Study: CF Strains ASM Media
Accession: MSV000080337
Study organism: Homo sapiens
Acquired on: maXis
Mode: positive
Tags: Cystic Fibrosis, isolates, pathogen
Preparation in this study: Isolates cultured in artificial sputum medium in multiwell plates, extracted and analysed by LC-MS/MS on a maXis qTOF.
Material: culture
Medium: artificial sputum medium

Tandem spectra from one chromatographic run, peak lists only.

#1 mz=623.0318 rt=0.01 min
idx;Mass;rel. int. (%)
1;125.994;13
2;131.858;13
3;289.944;11
4;311.954;11
5;331.968;24
6;333.087;12
7;351.952;17
8;353.955;13
9;393.971;12
10;413.973;20
11;415.976;35
12;416.953;15
13;439.967;14
14;441.849;12
15;455.986;23
16;475.998;30
17;477.992;34
18;478.974;16
19;540.006;73
20;558.016;27
21;602.023;12
22;623.035;100

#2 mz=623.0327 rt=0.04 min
idx;Mass;rel. int. (%)
1;125.990;13
2;186.963;14
3;245.932;22
4;250.912;14
5;268.915;16
6;331.956;24
7;353.956;22
8;393.968;34
9;395.967;20
10;413.975;19
11;414.978;23
12;435.430;14
13;455.989;30
14;456.098;17
15;476.004;21
16;477.987;49
17;524.852;17
18;540.006;75
19;541.011;13
20;558.019;13
21;560.019;17
22;623.034;100

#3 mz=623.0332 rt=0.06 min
idx;Mass;rel. int. (%)
1;123.992;10
2;125.995;11
3;183.953;11
4;287.948;11
5;320.867;11
6;351.960;23
7;354.889;11
8;393.973;13
9;413.977;19
10;435.980;15
11;455.986;32
12;475.987;25
13;477.991;29
14;539.821;11
15;540.008;64
16;541.005;13
17;541.129;12
18;558.019;45
19;579.534;11
20;618.573;13
21;619.765;11
22;623.034;100

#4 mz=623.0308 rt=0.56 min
idx;Mass;rel. int. (%)
1;186.965;9
2;200.150;9
3;215.029;9
4;269.998;9
5;289.945;16
6;290.922;13
7;306.942;10
8;311.942;12
9;331.962;12
10;354.942;12
11;393.973;13
12;406.393;9
13;413.977;21
14;455.991;15
15;457.987;15
16;475.995;18
17;477.989;17
18;533.213;9
19;540.004;100
20;541.007;16
21;558.013;9
22;623.032;64

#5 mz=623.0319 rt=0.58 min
idx;Mass;rel. int. (%)
1;189.964;11
2;249.904;10
3;265.076;10
4;270.976;11
5;285.951;10
6;291.937;9
7;329.956;16
8;331.964;11
9;373.972;10
10;393.971;28
11;413.968;19
12;414.023;9
13;415.969;13
14;455.988;17
15;457.986;16
16;475.985;32
17;477.989;34
18;502.190;10
19;540.004;100
20;558.013;32
21;602.233;11
22;623.034;80

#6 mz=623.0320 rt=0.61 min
idx;Mass;rel. int. (%)
1;125.995;15
2;204.973;16
3;245.907;14
4;270.980;13
5;287.953;12
6;289.938;20
7;331.955;17
8;333.948;14
9;388.783;12
10;393.967;40
11;395.012;12
12;395.970;14
13;413.978;16
14;415.976;24
15;416.946;12
16;455.985;17
17;475.994;17
18;477.985;35
19;531.012;13
20;540.004;100
21;558.018;34
22;623.035;98

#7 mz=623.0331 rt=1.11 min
idx;Mass;rel. int. (%)
1;168.986;19
2;205.113;21
3;242.104;17
4;245.945;20
5;269.939;22
6;270.002;17
7;311.957;16
8;331.951;36
9;366.760;18
10;393.969;50
11;400.023;20
12;413.881;18
13;414.971;17
14;415.967;32
15;475.987;33
16;477.992;25
17;540.005;100
18;541.006;23
19;558.019;48
20;564.775;23
21;576.547;16
22;623.035;100

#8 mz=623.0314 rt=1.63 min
idx;Mass;rel. int. (%)
1;187.023;13
2;199.021;14
3;204.976;13
4;212.918;13
5;268.919;13
6;269.940;24
7;288.932;15
8;291.938;21
9;331.951;17
10;352.948;13
11;353.955;18
12;393.969;21
13;413.976;31
14;455.989;18
15;457.991;15
16;475.995;20
17;477.992;44
18;540.006;100
19;541.003;16
20;558.017;62
21;621.444;23
22;623.028;74

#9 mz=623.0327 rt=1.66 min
idx;Mass;rel. int. (%)
1;165.010;14
2;182.967;14
3;246.001;17
4;287.942;14
5;290.932;30
6;329.959;14
7;350.964;15
8;353.943;20
9;373.968;18
10;393.972;29
11;395.975;21
12;413.976;24
13;415.973;48
14;434.976;14
15;455.988;14
16;457.977;19
17;477.991;56
18;540.008;100
19;540.068;18
20;541.020;25
21;558.014;58
22;623.032;94

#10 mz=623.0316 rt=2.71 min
idx;Mass;rel. int. (%)
1;246.921;16
2;247.929;15
3;267.935;24
4;282.961;15
5;287.972;20
6;289.945;23
7;290.928;22
8;352.953;21
9;393.973;40
10;394.137;19
11;413.977;25
12;415.969;44
13;454.211;15
14;455.986;31
15;456.999;19
16;475.994;23
17;477.991;39
18;510.879;17
19;540.003;100
20;541.011;38
21;541.083;15
22;623.032;67

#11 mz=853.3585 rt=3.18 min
idx;Mass;rel. int. (%)
1;114.056;11
2;155.081;10
3;206.048;10
4;227.102;10
5;241.081;13
6;242.110;19
7;310.134;13
8;318.133;10
9;329.141;9
10;407.194;100
11;408.198;18
12;447.176;9
13;452.095;9
14;473.203;12
15;475.883;11
16;500.201;11
17;587.707;9
18;705.274;9
19;709.890;9
20;736.219;10
21;807.996;11
22;853.363;14

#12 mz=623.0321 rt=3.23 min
idx;Mass;rel. int. (%)
1;110.068;13
2;129.109;22
3;166.086;12
4;188.008;12
5;276.135;14
6;311.992;14
7;331.960;16
8;353.138;13
9;360.139;13
10;364.980;13
11;423.178;13
12;457.984;14
13;475.997;19
14;477.989;28
15;517.242;14
16;540.006;100
17;548.502;13
18;558.019;20
19;568.788;14
20;581.277;14
21;614.126;13
22;623.032;61

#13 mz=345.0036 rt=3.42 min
idx;Mass;rel. int. (%)
1;49.017;11
2;51.983;8
3;119.086;12
4;120.047;9
5;120.084;8
6;129.109;10
7;133.046;9
8;155.070;9
9;156.077;9
10;162.058;14
11;164.013;10
12;165.025;11
13;166.064;8
14;174.055;9
15;178.999;8
16;193.019;100
17;194.029;31
18;195.017;10
19;202.109;10
20;212.091;9
21;270.208;10
22;284.066;9

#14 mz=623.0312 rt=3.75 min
idx;Mass;rel. int. (%)
1;125.993;24
2;189.053;23
3;189.127;26
4;207.096;27
5;263.109;28
6;264.135;26
7;290.945;27
8;311.984;28
9;320.130;40
10;321.141;27
11;349.959;38
12;393.975;34
13;405.216;31
14;414.957;23
15;416.953;40
16;475.989;31
17;477.987;55
18;478.048;24
19;540.003;100
20;541.032;28
21;558.009;60
22;623.029;97

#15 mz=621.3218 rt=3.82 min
idx;Mass;rel. int. (%)
1;120.082;37
2;175.087;31
3;189.138;26
4;199.178;41
5;241.139;26
6;263.100;35
7;287.143;38
8;320.127;97
9;331.169;29
10;349.959;33
11;351.959;28
12;405.212;64
13;406.222;34
14;413.978;29
15;456.557;27
16;475.990;78
17;477.989;87
18;484.744;33
19;518.293;28
20;533.085;26
21;540.005;100
22;558.010;83

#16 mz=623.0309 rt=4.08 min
idx;Mass;rel. int. (%)
1;125.993;13
2;139.992;12
3;177.065;10
4;211.063;12
5;215.137;10
6;233.171;19
7;261.120;11
8;288.934;11
9;311.955;12
10;329.956;11
11;331.955;20
12;333.977;11
13;393.972;13
14;415.968;10
15;427.995;10
16;457.984;17
17;477.988;28
18;540.002;100
19;540.992;13
20;558.018;22
21;607.224;10
22;623.033;70

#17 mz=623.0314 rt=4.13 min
idx;Mass;rel. int. (%)
1;99.993;22
2;118.973;24
3;126.002;38
4;151.925;25
5;195.128;25
6;205.093;20
7;279.089;22
8;291.945;39
9;297.179;22
10;353.957;26
11;360.185;21
12;393.966;29
13;395.989;22
14;413.973;58
15;415.973;27
16;475.994;36
17;477.989;30
18;479.002;21
19;525.503;23
20;540.003;84
21;558.018;42
22;623.035;100

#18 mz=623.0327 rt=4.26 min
idx;Mass;rel. int. (%)
1;86.040;13
2;128.088;15
3;161.134;12
4;189.965;12
5;191.962;13
6;199.102;12
7;199.147;12
8;287.942;13
9;331.956;22
10;337.014;12
11;354.945;19
12;356.096;12
13;393.966;22
14;455.988;31
15;475.994;21
16;477.989;46
17;540.003;100
18;541.031;12
19;558.015;14
20;563.591;12
21;592.948;12
22;623.030;68

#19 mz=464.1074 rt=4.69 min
idx;Mass;rel. int. (%)
1;92.053;12
2;146.034;12
3;148.999;10
4;168.078;10
5;177.039;15
6;204.931;11
7;247.149;11
8;255.090;10
9;263.886;12
10;278.919;10
11;283.081;10
12;295.991;14
13;302.003;15
14;312.088;13
15;329.104;11
16;334.918;13
17;346.154;10
18;347.046;10
19;354.301;11
20;393.982;11
21;430.111;17
22;464.108;100

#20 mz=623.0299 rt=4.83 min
idx;Mass;rel. int. (%)
1;200.986;15
2;262.880;20
3;289.942;17
4;291.936;15
5;308.944;17
6;316.990;15
7;329.956;17
8;345.189;21
9;393.969;23
10;394.661;15
11;395.965;25
12;415.967;15
13;457.996;16
14;475.995;38
15;477.986;83
16;479.010;17
17;494.020;19
18;524.874;16
19;540.004;91
20;541.013;19
21;558.016;25
22;623.029;100

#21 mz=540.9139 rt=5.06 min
idx;Mass;rel. int. (%)
1;130.997;12
2;136.001;13
3;153.002;33
4;160.194;14
5;200.956;14
6;210.069;26
7;240.091;13
8;260.061;12
9;288.978;12
10;314.817;18
11;352.948;43
12;353.956;19
13;354.942;48
14;355.950;14
15;356.943;14
16;378.946;12
17;379.032;100
18;380.039;16
19;381.026;60
20;382.034;18
21;538.918;23
22;540.910;50

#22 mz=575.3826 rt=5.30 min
idx;Mass;rel. int. (%)
1;131.004;8
2;145.054;7
3;159.061;8
4;190.132;7
5;270.186;15
6;270.219;7
7;271.190;13
8;287.861;11
9;288.196;100
10;288.263;8
11;289.201;23
12;290.209;8
13;310.177;9
14;313.144;9
15;331.197;8
16;336.824;7
17;363.039;9
18;375.106;9
19;397.712;8
20;406.826;7
21;413.258;7
22;522.109;9

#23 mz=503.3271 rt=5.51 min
idx;Mass;rel. int. (%)
1;120.891;2
2;168.145;3
3;174.890;3
4;188.068;3
5;202.010;3
6;224.940;3
7;236.981;2
8;242.156;3
9;244.170;100
10;244.225;3
11;245.174;23
12;246.179;3
13;247.181;3
14;260.164;57
15;260.205;6
16;261.168;19
17;333.218;3
18;343.275;2
19;354.742;2
20;413.274;3
21;435.940;3
22;503.322;3

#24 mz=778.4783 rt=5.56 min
idx;Mass;rel. int. (%)
1;142.952;8
2;162.051;12
3;167.023;8
4;193.043;9
5;223.069;11
6;260.165;100
7;260.216;11
8;261.168;50
9;263.170;11
10;266.814;10
11;310.946;9
12;337.010;8
13;395.143;8
14;452.167;9
15;503.028;9
16;520.321;9
17;642.879;8
18;647.251;8
19;658.201;11
20;659.017;9
21;697.309;8
22;703.053;8

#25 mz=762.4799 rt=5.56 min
idx;Mass;rel. int. (%)
1;149.016;10
2;169.061;11
3;244.167;22
4;256.919;10
5;260.163;100
6;261.107;10
7;262.170;9
8;321.002;10
9;408.869;10
10;426.689;10
11;473.013;10
12;473.250;10
13;525.973;9
14;552.106;10
15;559.036;10
16;591.511;9
17;611.990;12
18;649.833;10
19;677.490;9
20;703.190;10
21;730.341;10
22;758.384;10

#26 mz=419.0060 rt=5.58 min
idx;Mass;rel. int. (%)
1;82.066;15
2;95.091;14
3;119.056;23
4;120.053;18
5;136.023;14
6;173.970;16
7;183.147;16
8;189.943;14
9;189.976;16
10;202.075;14
11;251.251;16
12;274.995;16
13;289.007;72
14;290.012;14
15;294.952;17
16;301.004;16
17;303.012;14
18;307.017;24
19;319.009;22
20;320.999;100
21;321.999;21
22;333.991;23

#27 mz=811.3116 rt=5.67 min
idx;Mass;rel. int. (%)
1;133.066;3
2;158.913;3
3;199.055;3
4;214.121;2
5;354.043;2
6;359.351;3
7;409.169;6
8;417.967;3
9;421.229;2
10;423.124;3
11;425.069;3
12;425.137;100
13;425.446;3
14;425.503;2
15;426.138;22
16;427.136;16
17;427.322;3
18;428.909;3
19;696.963;2
20;715.308;2
21;746.998;2
22;777.411;2

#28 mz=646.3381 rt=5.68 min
idx;Mass;rel. int. (%)
1;174.998;4
2;191.150;4
3;217.121;5
4;224.902;4
5;233.035;4
6;257.174;4
7;258.184;16
8;259.193;6
9;260.166;100
10;261.169;29
11;262.197;4
12;266.110;4
13;348.863;4
14;360.785;4
15;367.949;5
16;409.163;12
17;410.170;7
18;425.151;4
19;435.049;4
20;458.160;4
21;484.158;5
22;553.008;4

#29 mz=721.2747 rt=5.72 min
idx;Mass;rel. int. (%)
1;109.069;10
2;162.056;38
3;163.062;14
4;173.130;8
5;181.074;9
6;193.214;9
7;213.763;9
8;252.863;10
9;305.123;10
10;335.103;100
11;335.216;9
12;336.106;34
13;346.872;9
14;371.760;10
15;409.066;9
16;409.159;36
17;410.161;19
18;411.055;9
19;411.159;11
20;591.119;9
21;602.243;9
22;657.018;11

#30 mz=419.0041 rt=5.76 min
idx;Mass;rel. int. (%)
1;82.062;15
2;133.098;13
3;146.062;22
4;154.823;14
5;187.962;14
6;210.982;13
7;224.947;26
8;247.028;15
9;268.935;16
10;286.987;14
11;289.009;77
12;290.010;15
13;294.946;13
14;305.016;13
15;307.019;28
16;320.999;100
17;322.006;20
18;322.997;20
19;324.216;13
20;332.996;16
21;333.988;23
22;414.006;14

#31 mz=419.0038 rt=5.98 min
idx;Mass;rel. int. (%)
1;116.032;16
2;119.086;17
3;146.061;27
4;169.977;15
5;191.976;20
6;208.983;15
7;209.988;30
8;232.962;26
9;260.019;14
10;263.928;15
11;278.966;20
12;289.009;100
13;290.013;18
14;291.009;17
15;293.003;32
16;307.020;39
17;307.862;15
18;319.000;18
19;320.998;44
20;322.002;15
21;332.980;19
22;333.986;24

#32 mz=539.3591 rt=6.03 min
idx;Mass;rel. int. (%)
1;188.106;8
2;213.995;8
3;245.060;9
4;260.016;12
5;268.169;100
6;269.169;18
7;270.185;99
8;270.221;8
9;271.191;28
10;274.199;11
11;279.129;12
12;281.272;8
13;290.792;9
14;310.873;10
15;311.185;9
16;314.945;10
17;321.002;8
18;405.392;8
19;410.189;13
20;481.271;9
21;489.166;9
22;502.226;12

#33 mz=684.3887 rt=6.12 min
idx;Mass;rel. int. (%)
1;120.933;1
2;124.079;1
3;150.139;1
4;163.931;1
5;170.813;1
6;172.074;1
7;177.894;1
8;185.181;1
9;189.116;1
10;198.976;1
11;211.092;1
12;226.227;1
13;268.093;1
14;268.170;18
15;269.172;2
16;269.994;1
17;270.186;100
18;271.189;29
19;272.189;2
20;378.176;1
21;436.945;1
22;437.199;1

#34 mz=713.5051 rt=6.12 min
idx;Mass;rel. int. (%)
1;119.027;3
2;119.086;6
3;125.053;3
4;161.012;3
5;223.868;3
6;233.174;3
7;280.266;11
8;281.261;4
9;282.279;26
10;283.284;7
11;284.203;3
12;286.177;3
13;291.304;3
14;295.123;4
15;297.294;9
16;299.306;100
17;300.308;25
18;437.197;7
19;438.188;4
20;575.501;4
21;605.330;3
22;677.034;3

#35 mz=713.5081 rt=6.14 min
idx;Mass;rel. int. (%)
1;84.090;3
2;117.090;7
3;135.129;5
4;164.925;3
5;175.131;6
6;228.229;4
7;251.749;4
8;282.279;29
9;283.284;5
10;292.180;4
11;296.203;7
12;297.290;19
13;298.286;4
14;299.305;100
15;300.307;20
16;301.312;4
17;303.293;4
18;409.154;4
19;422.923;5
20;437.188;9
21;438.195;9
22;575.495;4

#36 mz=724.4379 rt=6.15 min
idx;Mass;rel. int. (%)
1;260.160;15
2;283.191;10
3;295.280;12
4;298.184;12
5;311.305;20
6;312.138;16
7;314.366;11
8;343.002;11
9;355.874;11
10;363.148;12
11;431.758;12
12;437.192;100
13;437.240;13
14;438.197;34
15;439.193;18
16;441.923;13
17;447.058;20
18;455.164;13
19;493.221;13
20;533.925;12
21;549.871;11
22;561.845;11

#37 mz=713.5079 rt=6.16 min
idx;Mass;rel. int. (%)
1;109.098;6
2;117.092;13
3;118.926;6
4;133.066;7
5;176.949;6
6;202.827;7
7;233.179;6
8;253.999;7
9;267.990;6
10;282.280;24
11;283.282;6
12;284.280;6
13;292.166;7
14;297.290;17
15;298.283;5
16;299.209;7
17;299.306;100
18;300.307;20
19;311.784;6
20;335.996;6
21;437.193;14
22;575.500;7

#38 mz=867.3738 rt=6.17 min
idx;Mass;rel. int. (%)
1;115.083;22
2;192.954;13
3;195.028;15
4;203.099;11
5;245.038;13
6;275.003;13
7;281.955;12
8;308.159;15
9;353.149;12
10;375.934;12
11;389.360;12
12;412.810;15
13;437.187;17
14;437.933;13
15;453.169;100
16;453.800;12
17;454.175;45
18;455.176;16
19;528.953;11
20;577.239;13
21;715.010;11
22;744.972;17

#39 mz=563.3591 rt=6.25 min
idx;Mass;rel. int. (%)
1;121.883;6
2;187.107;6
3;192.935;5
4;244.006;7
5;263.131;6
6;266.233;5
7;270.184;11
8;273.199;8
9;274.209;5
10;288.190;5
11;292.092;5
12;292.167;100
13;293.170;8
14;294.184;89
15;295.188;17
16;296.183;11
17;310.177;11
18;336.908;5
19;345.067;5
20;354.155;5
21;383.849;6
22;513.952;6

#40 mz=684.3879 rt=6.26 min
idx;Mass;rel. int. (%)
1;73.931;11
2;116.925;18
3;137.060;13
4;149.145;16
5;185.130;11
6;237.253;19
7;270.185;100
8;270.243;16
9;272.199;84
10;272.250;14
11;273.200;26
12;273.314;14
13;294.185;13
14;328.932;10
15;346.949;13
16;357.151;12
17;369.085;11
18;438.205;12
19;464.560;13
20;532.911;11
21;557.138;11
22;682.224;10

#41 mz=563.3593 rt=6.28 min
idx;Mass;rel. int. (%)
1;206.970;10
2;213.952;11
3;259.247;9
4;272.200;25
5;272.234;11
6;273.204;54
7;274.206;9
8;288.192;29
9;289.198;31
10;291.993;9
11;292.168;100
12;293.168;23
13;294.182;66
14;295.186;26
15;299.256;12
16;308.159;10
17;310.174;13
18;336.995;12
19;370.970;10
20;436.941;10
21;457.173;9
22;561.368;10

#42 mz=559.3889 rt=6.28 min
idx;Mass;rel. int. (%)
1;145.967;3
2;151.010;2
3;158.065;3
4;163.202;3
5;172.074;3
6;182.978;3
7;192.188;3
8;228.974;2
9;270.186;55
10;271.189;27
11;271.808;2
12;272.201;77
13;273.205;17
14;274.211;2
15;285.202;3
16;286.176;3
17;288.196;100
18;289.201;13
19;290.199;4
20;292.165;8
21;294.180;4
22;378.903;2

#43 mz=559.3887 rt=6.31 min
idx;Mass;rel. int. (%)
1;68.031;3
2;123.049;2
3;163.065;2
4;163.113;3
5;186.873;3
6;232.968;2
7;252.159;2
8;270.185;57
9;270.232;2
10;271.189;20
11;272.006;2
12;272.201;96
13;272.256;2
14;273.207;15
15;286.178;3
16;287.123;3
17;288.196;100
18;288.247;4
19;289.202;23
20;290.203;3
21;292.165;4
22;294.186;2

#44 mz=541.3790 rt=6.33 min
idx;Mass;rel. int. (%)
1;129.880;3
2;166.202;2
3;173.089;2
4;177.801;2
5;185.080;4
6;214.819;2
7;227.128;3
8;244.174;2
9;247.100;2
10;249.888;2
11;270.185;93
12;271.187;27
13;271.227;3
14;272.202;100
15;273.032;3
16;273.203;19
17;273.258;2
18;274.207;4
19;281.098;2
20;284.240;2
21;288.196;4
22;357.180;2

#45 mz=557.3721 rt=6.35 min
idx;Mass;rel. int. (%)
1;159.071;8
2;162.056;7
3;162.849;7
4;183.150;8
5;208.811;8
6;211.043;7
7;270.185;100
8;271.189;12
9;272.203;64
10;272.301;9
11;273.200;22
12;284.210;7
13;288.117;8
14;288.196;86
15;289.201;17
16;294.176;7
17;300.264;8
18;302.034;7
19;311.122;7
20;335.268;7
21;394.097;7
22;511.274;7

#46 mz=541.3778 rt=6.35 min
idx;Mass;rel. int. (%)
1;85.031;3
2;97.067;4
3;141.095;4
4;159.068;4
5;177.041;3
6;184.096;3
7;195.781;3
8;202.126;4
9;206.036;4
10;230.840;4
11;243.820;3
12;270.185;88
13;270.251;3
14;271.191;29
15;271.998;5
16;272.200;100
17;273.107;3
18;273.207;22
19;325.133;4
20;336.168;4
21;421.176;4
22;503.323;4

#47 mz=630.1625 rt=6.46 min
idx;Mass;rel. int. (%)
1;168.009;18
2;272.198;12
3;275.082;10
4;285.203;13
5;326.205;10
6;364.430;9
7;369.980;9
8;375.113;11
9;409.103;10
10;461.156;10
11;484.132;12
12;500.055;9
13;501.011;10
14;503.190;10
15;504.264;11
16;508.119;10
17;512.862;10
18;517.265;10
19;584.165;13
20;585.820;10
21;628.052;13
22;630.166;100

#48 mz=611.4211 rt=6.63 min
idx;Mass;rel. int. (%)
1;171.068;14
2;195.028;12
3;237.156;12
4;252.273;11
5;257.031;13
6;270.185;13
7;289.110;13
8;296.200;13
9;297.212;13
10;298.215;100
11;299.219;27
12;300.228;20
13;313.211;11
14;314.213;80
15;315.215;13
16;325.330;12
17;343.029;10
18;369.045;11
19;464.170;10
20;504.367;10
21;507.197;10
22;510.259;13

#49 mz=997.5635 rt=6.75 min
idx;Mass;rel. int. (%)
1;186.086;10
2;235.090;8
3;331.804;9
4;339.284;7
5;351.139;9
6;379.178;7
7;459.253;7
8;499.279;17
9;515.253;9
10;516.254;7
11;518.309;17
12;521.268;100
13;521.446;7
14;522.271;24
15;523.273;8
16;524.275;12
17;525.298;7
18;532.984;7
19;535.257;8
20;613.495;7
21;685.127;8
22;718.986;6

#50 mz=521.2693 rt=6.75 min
idx;Mass;rel. int. (%)
1;104.994;20
2;118.049;7
3;123.122;10
4;147.006;9
5;149.019;21
6;173.020;10
7;187.069;7
8;205.079;24
9;206.088;9
10;233.117;7
11;265.241;7
12;285.172;9
13;291.002;7
14;330.376;9
15;339.280;7
16;351.138;100
17;352.142;23
18;379.169;20
19;380.175;7
20;466.210;7
21;488.243;7
22;499.023;8

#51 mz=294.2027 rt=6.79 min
idx;Mass;rel. int. (%)
1;84.963;9
2;93.907;10
3;120.047;10
4;130.065;16
5;154.068;13
6;158.060;12
7;159.068;100
8;160.039;15
9;160.072;17
10;172.075;23
11;183.067;19
12;184.076;43
13;185.083;41
14;186.091;23
15;196.076;48
16;197.082;21
17;198.091;29
18;210.092;80
19;211.098;25
20;224.112;14
21;225.116;8
22;236.128;9

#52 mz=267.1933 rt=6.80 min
idx;Mass;rel. int. (%)
1;89.042;73
2;95.087;76
3;98.986;64
4;132.048;49
5;147.117;41
6;149.007;61
7;159.068;100
8;160.043;49
9;168.086;52
10;168.978;63
11;184.076;43
12;185.088;97
13;186.091;41
14;194.132;55
15;198.090;66
16;207.179;45
17;210.099;46
18;211.100;84
19;217.007;64
20;218.045;44
21;226.254;40
22;265.099;48

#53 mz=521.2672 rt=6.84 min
idx;Mass;rel. int. (%)
1;101.061;8
2;119.053;11
3;174.084;8
4;184.074;100
5;185.076;8
6;205.087;11
7;206.079;10
8;233.115;8
9;239.174;10
10;246.153;11
11;351.137;28
12;352.135;9
13;370.037;7
14;379.168;9
15;380.175;8
16;402.998;11
17;409.879;9
18;451.934;7
19;463.210;10
20;481.036;9
21;501.340;10
22;502.288;7

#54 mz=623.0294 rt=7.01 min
idx;Mass;rel. int. (%)
1;99.071;20
2;125.993;19
3;206.968;29
4;287.193;25
5;289.945;19
6;290.060;19
7;338.698;19
8;351.918;20
9;352.948;21
10;369.314;20
11;393.972;30
12;413.984;23
13;437.240;19
14;475.992;24
15;477.988;25
16;478.974;20
17;540.011;82
18;540.094;19
19;558.015;37
20;619.310;20
21;621.312;26
22;623.034;100

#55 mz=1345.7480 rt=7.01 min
idx;Mass;rel. int. (%)
1;239.100;14
2;244.124;9
3;275.115;10
4;356.242;13
5;370.385;10
6;472.386;13
7;488.265;10
8;549.502;16
9;550.491;13
10;577.521;10
11;598.892;10
12;673.372;21
13;674.385;21
14;689.339;23
15;691.372;11
16;694.331;14
17;695.357;100
18;695.456;18
19;696.366;29
20;696.482;15
21;699.368;11
22;1340.756;10

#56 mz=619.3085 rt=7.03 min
idx;Mass;rel. int. (%)
1;105.935;15
2;112.054;17
3;121.088;15
4;136.122;15
5;168.007;13
6;219.006;13
7;228.917;13
8;240.088;13
9;248.978;15
10;255.157;14
11;290.931;14
12;292.918;15
13;357.357;13
14;393.973;15
15;455.995;31
16;477.988;20
17;535.033;14
18;540.007;41
19;559.003;13
20;586.320;15
21;616.165;17
22;619.309;100

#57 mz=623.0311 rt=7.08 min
idx;Mass;rel. int. (%)
1;115.073;24
2;115.087;25
3;165.094;20
4;233.074;20
5;248.927;20
6;261.174;22
7;288.927;20
8;291.937;19
9;298.222;24
10;301.298;21
11;322.210;42
12;323.225;31
13;351.956;21
14;457.980;20
15;461.260;21
16;475.990;34
17;477.992;29
18;478.975;20
19;538.358;20
20;540.002;74
21;558.017;30
22;623.032;100

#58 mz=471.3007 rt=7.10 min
idx;Mass;rel. int. (%)
1;101.019;12
2;111.046;7
3;125.094;11
4;135.115;8
5;140.133;8
6;152.072;9
7;164.925;11
8;183.147;8
9;260.834;7
10;262.126;7
11;276.921;8
12;292.948;11
13;303.099;10
14;309.028;8
15;315.117;8
16;319.110;9
17;330.112;7
18;356.785;9
19;368.352;7
20;372.150;8
21;451.072;7
22;471.300;100

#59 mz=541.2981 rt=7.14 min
idx;Mass;rel. int. (%)
1;109.032;12
2;113.062;10
3;126.102;12
4;151.038;17
5;183.099;19
6;184.104;17
7;211.057;40
8;211.132;20
9;229.069;15
10;266.213;9
11;267.129;11
12;289.289;9
13;305.061;9
14;316.226;8
15;353.227;25
16;354.231;9
17;371.169;38
18;372.174;11
19;399.198;19
20;405.304;9
21;437.269;8
22;541.297;100

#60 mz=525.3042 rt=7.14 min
idx;Mass;rel. int. (%)
1;81.069;17
2;123.122;12
3;164.931;12
4;169.046;12
5;183.100;93
6;187.059;22
7;191.101;11
8;201.101;17
9;210.137;12
10;211.129;12
11;218.086;12
12;231.212;13
13;266.216;11
14;321.237;11
15;329.112;16
16;329.158;38
17;330.161;20
18;379.244;74
19;379.972;11
20;465.353;13
21;506.333;13
22;525.305;100

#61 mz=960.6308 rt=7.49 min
idx;Mass;rel. int. (%)
1;227.167;3
2;313.264;2
3;336.780;2
4;381.272;2
5;405.080;2
6;452.927;2
7;455.113;2
8;455.248;3
9;455.300;100
10;456.301;27
11;457.301;3
12;458.287;2
13;526.826;2
14;527.208;4
15;527.321;37
16;528.321;7
17;529.329;4
18;530.326;2
19;567.249;2
20;657.232;2
21;668.192;2
22;787.408;2

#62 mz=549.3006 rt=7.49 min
idx;Mass;rel. int. (%)
1;88.043;9
2;104.993;21
3;105.994;8
4;115.966;6
5;125.095;8
6;140.105;8
7;147.079;9
8;149.019;14
9;171.065;6
10;173.094;9
11;215.103;8
12;233.115;26
13;253.063;7
14;260.167;6
15;263.144;6
16;269.059;6
17;289.208;7
18;379.170;100
19;380.174;45
20;381.183;11
21;410.326;6
22;423.308;9

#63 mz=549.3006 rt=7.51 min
idx;Mass;rel. int. (%)
1;95.010;6
2;97.063;5
3;104.992;11
4;160.078;5
5;185.084;5
6;215.103;5
7;222.067;5
8;233.112;9
9;234.168;6
10;262.126;5
11;305.131;6
12;319.224;4
13;351.141;5
14;357.188;5
15;365.011;4
16;379.128;4
17;379.169;100
18;380.171;13
19;381.171;6
20;406.281;5
21;547.371;4
22;549.293;5
